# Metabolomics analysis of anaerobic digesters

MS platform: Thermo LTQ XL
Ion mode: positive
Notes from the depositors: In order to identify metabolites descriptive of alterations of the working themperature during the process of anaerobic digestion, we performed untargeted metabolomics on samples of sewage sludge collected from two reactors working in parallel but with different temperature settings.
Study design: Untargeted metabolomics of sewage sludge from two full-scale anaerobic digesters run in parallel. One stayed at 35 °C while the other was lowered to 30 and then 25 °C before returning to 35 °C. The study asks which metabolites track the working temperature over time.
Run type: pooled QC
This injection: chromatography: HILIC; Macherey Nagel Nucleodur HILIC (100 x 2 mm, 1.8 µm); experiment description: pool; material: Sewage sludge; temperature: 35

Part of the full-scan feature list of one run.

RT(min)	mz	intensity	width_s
0.08	60.044	3.6e5	5
0.09	59.060	2.6e5	5
0.09	164.110	1.7e5	14
0.13	60.044	3.6e5	4
0.17	64.015	2.7e5	9
0.19	60.044	3.5e5	10
0.19	59.060	3.0e5	15
0.21	165.113	9.4e3	9
0.22	112.895	1.1e4	11
0.25	88.075	3.7e5	10
0.27	326.068	9.6e3	9
0.27	286.123	9.4e3	7
0.28	286.106	1.1e4	10
0.32	64.015	2.2e5	9
0.32	133.027	1.5e4	4
0.33	60.044	3.5e5	10
0.33	286.107	1.1e4	12
0.38	260.933	1.5e5	15
0.38	277.960	4.5e4	22
0.39	358.240	7.1e4	6
0.41	344.225	3.1e5	5
0.41	268.103	1.7e5	10
0.41	316.193	7.2e4	5
0.41	351.138	1.4e4	8
0.41	365.154	1.0e4	6
0.43	380.336	1.2e4	6
0.44	64.015	2.7e5	17
0.44	424.362	1.4e4	7
0.49	620.490	1.6e4	4
0.49	634.506	1.5e4	4
0.49	468.388	1.5e4	8
0.49	165.113	1.0e4	20
0.51	294.208	8.2e3	8
0.52	149.022	1.5e4	9
0.52	310.241	1.1e4	7
0.54	427.377	5.5e4	5
0.54	512.414	1.6e4	7
0.54	262.929	1.5e4	14
0.54	391.284	1.4e4	10
0.54	166.974	1.4e4	9
0.54	324.256	9.3e3	6
0.54	296.225	9.3e3	7
0.54	269.102	8.3e3	15
0.54	292.905	7.8e3	15
0.55	536.436	3.3e4	7
0.55	149.022	1.2e4	14
0.55	180.976	9.6e3	15
0.57	88.075	2.7e5	13
0.57	270.279	5.4e4	4
0.58	267.171	2.0e4	5
0.58	242.143	1.4e4	6
0.58	254.153	1.2e4	3
0.58	273.184	8.5e3	7
0.60	333.299	8.9e4	6
0.60	372.274	4.1e4	5
0.60	264.159	2.4e4	5
0.60	322.186	1.5e4	6
0.60	277.127	1.5e4	6
0.60	361.331	1.5e4	5
0.60	275.257	1.2e4	4
0.60	393.285	1.2e4	6
0.60	556.441	9.8e3	8
0.60	399.250	9.1e3	4
0.60	297.242	9.1e3	7
0.60	378.358	9.0e3	5
0.60	281.862	8.9e3	25
0.60	124.087	8.6e3	21
0.62	350.326	6.8e4	6
0.62	291.143	4.7e4	4
0.62	286.143	3.4e4	6
0.62	391.341	2.8e4	8
0.62	364.342	2.4e4	6
0.62	245.988	1.5e4	11
0.62	347.315	1.5e4	6
0.62	422.383	1.3e4	5
0.62	227.127	1.2e4	9
0.62	305.159	1.0e4	4
0.62	275.185	8.8e3	5
0.62	405.356	8.7e3	6
0.63	308.170	6.1e4	6
0.63	319.284	4.0e4	6
0.63	408.368	2.7e4	9
0.63	540.533	2.6e4	5
0.63	377.325	2.1e4	9
0.63	466.409	1.9e4	8
0.63	151.096	1.9e4	6
0.63	568.565	1.6e4	5
0.63	526.517	1.2e4	5
0.63	480.424	1.0e4	4
0.63	538.517	8.9e3	6
0.63	394.207	7.9e3	9
0.65	432.237	2.0e5	6
0.65	415.211	1.5e5	6
0.65	336.310	6.0e4	6
0.65	249.206	2.1e4	5
0.65	554.549	1.6e4	6
0.65	473.263	1.3e4	5
0.66	357.311	6.7e4	5
0.66	394.352	3.9e4	6
0.66	216.159	2.8e4	5
0.66	133.027	1.7e4	10
0.66	228.232	1.5e4	5
0.66	291.216	1.3e4	5
0.66	293.196	1.2e4	5
0.66	291.252	1.2e4	7
0.66	308.279	1.2e4	6
0.66	293.105	1.1e4	5
0.66	502.278	1.1e4	6
0.66	276.180	1.0e4	7
0.66	233.174	1.0e4	5
0.68	445.232	5.1e4	5
0.68	425.135	3.8e4	5
0.68	83.060	2.3e4	9
0.68	474.247	1.9e4	5
0.68	228.961	1.8e4	13
0.68	235.153	1.7e4	5
0.68	524.450	1.3e4	6
0.68	209.153	1.2e4	8
0.68	369.169	1.0e4	4
0.68	334.222	9.3e3	6
0.69	380.337	4.7e4	4
0.69	584.559	3.6e4	4
0.69	570.544	3.5e4	5
0.69	363.310	3.0e4	5
0.69	352.305	1.1e4	4
0.69	366.285	1.0e4	4
0.69	409.290	1.0e4	5
0.69	89.079	7.7e3	10
0.71	258.242	3.5e5	5
0.71	228.195	1.0e5	5
0.71	510.435	1.9e4	7
0.71	214.180	1.8e4	5
0.71	556.528	1.7e4	5
0.71	279.216	1.4e4	5
0.71	459.350	1.4e4	8
0.71	298.274	1.3e4	5
0.71	467.330	1.2e4	4
0.71	253.162	1.1e4	6
0.71	335.279	1.1e4	5
0.71	424.326	9.9e3	5
0.71	195.138	7.6e3	10
0.71	211.132	7.6e3	10
0.72	144.982	1.2e5	7
0.72	237.102	2.0e4	5
0.72	221.174	1.5e4	5
0.72	287.057	1.3e4	4
0.72	268.097	1.2e4	9
0.72	200.164	1.1e4	5
0.72	482.367	8.7e3	5
0.74	88.075	2.6e5	6
0.74	207.159	1.7e5	5
0.74	243.170	5.7e4	4
0.74	224.185	4.4e4	4
0.74	244.227	3.4e4	5
0.74	452.393	2.3e4	11
0.75	438.378	3.7e4	7
0.75	249.169	3.3e4	6
0.75	115.075	2.1e4	9
0.75	208.154	1.8e4	6
0.75	598.451	1.8e4	5
0.75	266.196	1.3e4	5
0.75	656.495	1.2e4	5
0.75	568.478	9.3e3	6
0.75	345.166	8.0e3	4
0.77	424.363	6.0e4	5
0.77	324.238	4.9e4	6
0.77	286.237	4.5e4	5
0.77	231.159	4.1e4	7
0.77	159.043	3.6e4	8
0.77	440.321	3.4e4	6
0.77	498.363	3.4e4	9
0.77	490.352	2.7e4	4
0.77	172.133	1.8e4	4
0.77	396.332	1.8e4	4
0.77	227.164	1.4e4	7
0.77	289.200	1.3e4	10
0.77	714.536	9.1e3	4
0.77	180.976	8.6e3	4
0.78	144.982	2.6e5	4
0.78	288.253	2.1e5	3
0.78	502.373	7.8e4	4
0.78	146.980	7.0e4	6
0.78	382.280	5.6e4	6
0.78	142.016	4.1e4	5
0.78	496.420	2.8e4	6
0.78	540.409	1.5e4	8
0.80	193.143	2.0e5	3
0.80	367.269	1.3e5	3
0.80	468.389	6.7e4	5
0.80	526.430	6.6e4	3
0.80	482.405	6.5e4	4
0.80	546.399	4.9e4	5
0.80	325.239	2.5e4	3
0.80	316.284	2.3e4	6
0.80	111.066	1.3e4	15
0.80	196.169	1.2e4	7
0.80	310.222	1.0e4	3
0.80	730.532	9.4e3	5
0.81	500.378	1.9e5	3
0.81	295.226	9.6e4	4
0.81	297.242	7.9e4	3
0.81	295.211	7.7e4	4
0.81	287.116	6.6e4	14
0.81	512.415	6.5e4	5
0.81	237.169	5.8e4	3
0.81	732.547	5.2e4	4
0.81	570.456	5.2e4	3
0.81	114.091	5.0e4	4
0.81	311.221	4.9e4	3
0.81	284.221	4.7e4	3
0.81	458.332	3.9e4	4
0.81	544.405	2.9e4	3
0.81	590.424	2.7e4	4
0.81	672.489	2.0e4	6
0.81	389.250	2.0e4	3
0.81	198.148	1.6e4	4
0.81	110.060	1.6e4	4
0.83	556.405	6.6e4	4
0.83	324.069	6.0e4	5
0.83	244.190	4.7e4	4
0.83	585.424	4.5e4	4
0.83	614.446	3.8e4	5
0.83	372.222	3.5e4	3
0.83	226.180	2.4e4	4
0.83	444.317	2.3e4	3
0.83	488.341	1.9e4	4
0.83	342.248	1.5e4	4
0.83	532.368	1.5e4	4
0.83	242.174	1.3e4	4
0.83	66.149	1.2e4	6
0.83	194.645	1.1e4	7
0.83	268.098	9.8e3	9
0.83	600.432	8.0e3	7
0.84	60.044	3.6e5	20
0.84	300.289	2.0e5	4
0.84	258.242	1.7e5	4
0.84	286.273	4.5e4	4
0.84	118.086	3.2e4	12
0.84	328.233	2.0e4	3
0.84	140.001	1.7e4	5
0.84	286.119	1.5e4	10
0.84	302.268	1.1e4	7
0.84	81.044	1.1e4	11
0.84	181.028	9.7e3	4
0.86	304.299	2.6e4	9
0.86	474.329	1.3e4	4
0.86	267.180	9.6e3	7
0.87	406.202	2.8e5	5
0.87	242.284	2.0e5	7
0.87	123.091	1.6e5	4
0.87	101.071	4.9e4	9
0.87	326.378	2.6e4	6
0.87	358.367	1.7e4	15
0.87	372.259	1.5e4	4
0.89	124.086	2.1e4	5
0.89	316.211	1.6e4	7
0.89	356.352	1.6e4	9
0.92	123.091	1.2e5	6
0.93	330.336	2.3e4	11
0.95	302.305	3.1e4	7
0.97	227.175	4.3e4	11
0.97	246.206	1.4e4	16
0.98	124.087	1.5e4	14
0.98	372.347	1.3e4	11
0.98	334.294	7.9e3	7
1.00	165.113	1.4e4	4
1.03	285.046	5.7e4	88
1.03	88.063	1.7e4	21
1.03	230.046	1.5e4	37
1.03	716.060	1.1e4	6
1.03	616.462	7.7e3	10
1.03	380.336	7.6e3	7
1.07	74.096	5.9e4	17
1.07	118.086	1.7e4	10
1.09	415.324	9.1e3	49
1.09	141.066	7.8e3	6
1.10	122.096	1.2e4	23
1.12	60.044	1.2e5	4
1.12	199.180	8.7e3	41
1.13	181.037	4.2e4	24
1.13	408.367	8.2e3	12
1.15	127.050	2.1e4	18
1.15	378.321	1.4e4	29
1.15	95.060	8.0e3	6
1.16	287.043	4.0e4	70
1.16	105.090	8.4e3	48
1.16	605.032	8.1e3	9
1.18	177.043	1.9e5	29
1.18	179.040	1.5e5	42
1.18	354.285	9.1e3	14
1.18	195.125	8.8e3	10
1.18	117.054	8.0e3	20
1.19	717.061	8.1e4	89
1.19	710.069	9.2e3	17
1.21	711.069	1.7e5	89
1.21	336.053	3.9e4	87
1.21	165.113	1.4e4	5
1.21	714.062	1.3e4	34
1.21	283.035	9.0e3	12
1.22	243.097	1.8e4	18
1.25	177.111	1.2e4	32
1.27	89.059	4.7e4	10
1.27	127.050	1.5e4	7
1.27	721.054	1.5e4	20
1.27	287.116	1.5e4	11
1.27	397.294	8.3e3	23
1.28	340.047	6.0e4	90
1.28	289.040	1.7e4	37
1.28	90.060	7.6e3	10
1.30	168.122	5.1e4	27
1.31	151.096	1.4e5	27
1.31	712.066	1.0e4	44
1.31	79.029	8.3e3	35
1.33	715.063	1.6e5	89
1.33	283.049	4.1e4	63
1.33	123.091	3.2e4	6
1.33	306.263	2.0e4	80
1.33	232.043	1.8e4	47
1.33	88.063	1.4e4	22
1.33	196.066	1.1e4	16
1.33	354.284	8.3e3	20
1.34	709.072	1.0e5	89
1.34	338.050	7.9e4	88
1.34	217.104	2.1e4	30
1.34	468.389	1.4e4	18
1.34	512.414	9.5e3	13
1.34	199.188	9.0e3	31
1.34	60.063	7.9e3	14
1.36	74.096	5.5e4	24
1.36	458.346	4.1e4	114
1.36	438.378	1.8e4	82
1.36	114.091	1.2e4	24
1.36	172.152	8.0e3	14
1.39	60.044	1.9e5	11
1.39	391.283	8.4e3	39
1.40	234.040	1.2e4	9
1.40	285.032	1.2e4	26
1.40	66.149	7.7e3	92
1.42	215.175	7.8e3	26
1.43	83.060	5.5e4	37
1.43	707.075	2.6e4	70
1.46	59.060	3.2e5	5
1.46	719.058	3.8e4	89
1.48	212.149	7.2e4	39
1.48	194.069	8.8e3	62
1.48	141.066	7.9e3	20
1.49	101.070	1.3e4	9
1.49	82.052	8.7e3	37
1.51	133.085	3.3e4	15
1.52	79.989	2.4e5	32
1.52	210.133	4.5e4	33
1.54	124.087	8.0e3	13
1.56	142.016	2.2e4	66
1.56	526.430	1.1e4	7
1.57	175.096	9.0e4	29
1.57	342.044	2.2e4	42
1.57	287.116	1.6e4	24
1.59	181.037	2.6e4	35
1.60	60.044	2.3e5	9
1.63	245.076	1.1e4	21
1.65	512.414	9.1e3	35
1.72	287.116	1.5e4	9
1.74	159.043	3.9e4	57
1.74	81.987	1.4e4	30
1.75	79.989	3.1e5	6
1.77	59.060	2.8e5	4
1.78	60.044	2.7e5	19
1.80	59.060	3.3e5	18
1.81	79.989	3.6e5	7
1.81	200.902	7.9e3	44
1.87	243.287	9.0e3	57
1.89	240.152	1.6e4	12
1.92	266.124	3.3e4	37
1.94	164.110	1.5e5	71
1.94	175.096	3.0e4	9
1.94	377.326	8.8e3	24
1.94	79.029	7.9e3	16
1.95	114.091	1.2e4	36
1.95	81.044	1.0e4	29
1.97	79.989	3.2e5	5
1.98	239.148	2.3e5	59
2.01	79.989	3.2e5	6
2.01	88.063	1.1e4	24
2.01	165.113	9.6e3	23
2.03	136.061	4.6e4	13
2.03	124.087	1.2e4	17
2.04	60.044	2.8e5	6
2.06	81.987	1.1e4	16
2.09	60.044	2.8e5	5
2.09	287.116	1.7e4	24
2.09	394.352	1.4e4	28
2.09	452.394	9.9e3	53
2.09	287.028	9.6e3	6
2.12	64.015	7.8e4	46
2.13	79.989	3.6e5	7
2.13	256.175	1.1e5	55
2.13	354.284	7.8e3	38
2.15	60.044	2.6e5	15
2.15	81.988	1.1e4	8
2.15	733.995	7.8e3	85
